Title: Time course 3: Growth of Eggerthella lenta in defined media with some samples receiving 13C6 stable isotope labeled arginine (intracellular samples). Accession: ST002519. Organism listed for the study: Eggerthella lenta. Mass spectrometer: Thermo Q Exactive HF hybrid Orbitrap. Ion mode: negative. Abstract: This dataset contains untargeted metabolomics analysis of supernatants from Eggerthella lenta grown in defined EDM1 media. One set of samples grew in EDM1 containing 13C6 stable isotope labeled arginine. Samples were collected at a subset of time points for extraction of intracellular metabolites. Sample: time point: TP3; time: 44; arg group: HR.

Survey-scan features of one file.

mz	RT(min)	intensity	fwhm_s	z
179.035	1.52	1.5e4	5	-
216.981	1.53	1.9e4	3	-
143.071	1.53	1.7e4	7	-
270.943	1.53	1.5e4	36	-
256.156	1.53	1.2e4	4	-
185.082	1.54	2.7e4	9	-
199.978	1.54	2.4e4	3	-
145.087	1.56	6.6e4	9	-
112.964	1.56	5.8e4	4	-
190.882	1.56	3.9e4	7	-
146.906	1.56	3.3e4	29	-
190.937	1.56	2.2e4	29	-
321.904	1.56	1.4e4	33	-
467.803	1.56	1.3e4	25	-
186.888	1.56	1.3e4	32	-
352.853	1.56	1.3e4	15	-
115.898	1.56	1.3e4	13	-
130.051	1.57	1.4e5	80	-
97.066	1.57	1.4e5	4	-
136.863	1.57	1.1e5	39	-
101.024	1.57	7.2e4	4	-
267.848	1.57	6.2e4	37	-
231.871	1.57	3.1e4	20	-
185.947	1.57	3.0e4	29	-
190.939	1.57	2.4e4	35	-
98.907	1.57	2.3e4	43	-
277.877	1.57	2.3e4	34	-
231.945	1.57	2.1e4	31	-
143.952	1.57	1.8e4	22	-
494.790	1.57	1.3e4	34	-
194.856	1.57	1.2e4	10	-
192.890	1.57	1.1e4	20	-
82.954	1.58	8.8e4	2	-
159.887	1.58	5.8e4	57	-
229.874	1.58	4.4e4	35	-
368.858	1.58	3.3e4	53	-
184.007	1.58	2.6e4	24	-
188.888	1.58	2.3e4	15	-
326.037	1.58	2.1e4	34	-
146.046	1.58	1.8e4	12	-
342.854	1.58	1.6e4	25	-
136.895	1.58	1.6e4	16	-
99.045	1.58	1.5e4	6	-
223.908	1.58	1.3e4	23	-
230.941	1.58	1.2e4	15	-
285.909	1.59	5.3e4	38	-
332.044	1.59	4.7e4	3	-
231.918	1.59	2.6e4	36	-
201.077	1.59	1.9e4	10	-
71.014	1.61	3.1e4	9	-
286.039	1.61	2.5e4	3	-
100.961	1.61	2.4e4	8	-
231.943	1.61	2.4e4	26	-
231.864	1.61	2.0e4	3	-
212.015	1.61	1.6e4	4	-
143.939	1.61	1.4e4	14	-
145.070	1.61	1.4e4	15	-
364.874	1.61	1.4e4	40	-
155.897	1.61	1.3e4	30	-
239.023	1.61	1.1e4	7	-
199.887	1.62	4.1e4	33	-
128.878	1.62	1.2e4	32	-
84.951	1.63	1.4e5	4	-
275.880	1.63	5.5e4	37	-
167.932	1.63	4.2e4	6	-
146.941	1.63	2.8e4	6	-
158.939	1.63	1.3e4	23	-
214.939	1.63	1.3e4	17	-
165.001	1.63	1.2e4	33	-
136.040	1.63	1.1e4	26	-
115.076	1.64	1.1e5	6	-
217.866	1.64	7.0e4	76	-
190.918	1.64	2.4e4	80	-
102.934	1.64	2.2e4	15	-
335.862	1.64	2.2e4	37	-
484.791	1.64	2.1e4	34	-
193.932	1.64	1.5e4	33	-
178.051	1.64	1.2e4	19	-
115.004	1.65	1.3e5	3	-
202.929	1.65	5.0e4	23	-
139.007	1.65	3.8e4	7	-
85.030	1.65	2.8e4	5	-
146.945	1.65	1.9e4	10	-
171.932	1.65	1.9e4	35	-
370.853	1.65	1.4e4	6	-
223.901	1.65	1.3e4	14	-
103.949	1.65	1.3e4	34	-
213.023	1.67	3.0e4	6	-
100.953	1.67	2.6e4	16	-
351.868	1.67	2.5e4	30	-
229.108	1.67	2.2e4	7	-
183.033	1.67	1.9e4	9	-
146.907	1.68	2.7e4	6	-
184.062	1.68	2.6e4	4	-
294.831	1.68	1.5e4	37	-
189.889	1.68	1.2e4	13	-
131.071	1.69	1.5e5	12	1
197.049	1.69	5.6e4	11	-
189.113	1.69	4.0e4	5	-
113.008	1.69	4.0e4	6	-
146.971	1.69	2.8e4	8	-
192.933	1.69	2.3e4	13	-
138.860	1.69	2.1e4	39	-
116.952	1.69	1.3e4	10	-
161.885	1.70	3.5e4	49	-
181.018	1.70	2.0e4	11	-
171.078	1.70	1.2e4	12	-
264.944	1.72	3.8e4	4	-
258.991	1.72	1.9e4	3	-
268.031	1.72	1.2e4	4	-
157.931	1.73	2.3e4	30	-
149.937	1.73	2.0e4	12	-
189.940	1.73	1.5e4	33	-
184.991	1.73	1.3e4	9	-
156.030	1.73	1.2e4	21	-
91.921	1.73	1.1e4	13	-
231.864	1.74	2.3e4	10	-
360.881	1.74	2.2e4	26	-
91.000	1.74	1.8e4	25	-
391.871	1.74	1.8e4	43	-
214.936	1.74	1.4e4	7	-
215.093	1.74	1.3e4	19	-
145.070	1.74	1.1e4	5	-
255.091	1.75	1.6e4	12	-
190.878	1.76	3.6e4	9	-
190.975	1.76	3.0e4	6	-
231.994	1.76	2.4e4	6	-
212.130	1.76	2.2e4	6	-
234.934	1.76	1.5e4	11	-
190.859	1.76	1.3e4	28	-
486.767	1.76	1.1e4	33	-
197.890	1.78	1.4e5	36	-
144.046	1.78	1.0e5	7	-
172.868	1.78	2.1e4	34	-
403.832	1.78	2.0e4	30	-
200.031	1.78	2.0e4	4	-
347.872	1.78	1.6e4	35	-
124.991	1.78	1.5e4	7	-
173.082	1.79	9.8e4	4	-
103.040	1.80	6.4e4	4	-
91.008	1.80	1.9e4	6	-
142.944	1.80	1.6e4	37	-
164.035	1.81	1.7e4	25	-
126.031	1.81	1.3e4	39	-
143.939	1.81	1.3e4	13	-
385.833	1.81	1.1e4	17	-
256.822	1.82	1.2e4	12	-
199.007	1.84	1.3e5	7	-
203.937	1.84	5.1e4	12	-
335.891	1.84	3.0e4	37	-
221.903	1.84	3.0e4	37	-
146.972	1.84	2.7e4	13	-
123.902	1.84	2.6e4	39	-
102.934	1.84	2.4e4	5	-
376.813	1.84	1.8e4	28	-
171.066	1.84	1.8e4	17	-
138.907	1.84	1.8e4	29	-
408.824	1.84	1.6e4	21	-
269.845	1.84	1.4e4	33	-
175.098	1.84	1.2e4	5	-
112.988	1.85	2.9e4	7	-
201.933	1.85	1.1e4	12	-
354.032	1.88	1.7e4	34	-
178.051	1.88	1.5e4	15	-
328.829	1.88	1.1e4	9	-
116.952	1.88	1.1e4	11	-
265.851	1.89	9.8e4	37	-
160.842	1.89	9.6e4	35	-
141.868	1.89	6.6e4	34	-
90.988	1.89	5.3e4	16	-
339.839	1.89	5.2e4	37	-
185.866	1.89	5.1e4	34	-
136.910	1.89	4.4e4	38	-
317.831	1.89	3.9e4	32	-
190.881	1.89	3.9e4	13	-
185.082	1.89	3.4e4	4	-
170.871	1.89	3.0e4	34	-
182.897	1.89	2.9e4	37	-
388.842	1.89	2.8e4	37	-
258.171	1.89	2.6e4	6	-
126.881	1.89	2.1e4	27	-
177.903	1.89	1.8e4	37	-
184.890	1.89	1.6e4	37	-
102.934	1.89	1.6e4	7	-
327.859	1.89	1.4e4	12	-
390.838	1.89	1.3e4	32	-
237.931	1.89	1.3e4	38	-
386.842	1.90	7.3e4	35	-
143.865	1.90	4.1e4	38	-
340.837	1.90	3.0e4	37	-
271.922	1.90	1.9e4	37	-
91.000	1.90	1.7e4	11	-
207.012	1.90	1.6e4	4	-
212.063	1.90	1.5e4	22	-
94.981	1.90	1.4e4	36	-
207.051	1.90	1.4e4	35	-
116.905	1.90	1.3e4	24	-
260.916	1.90	1.3e4	22	-
384.847	1.90	1.3e4	22	-
92.920	1.90	1.2e4	33	-
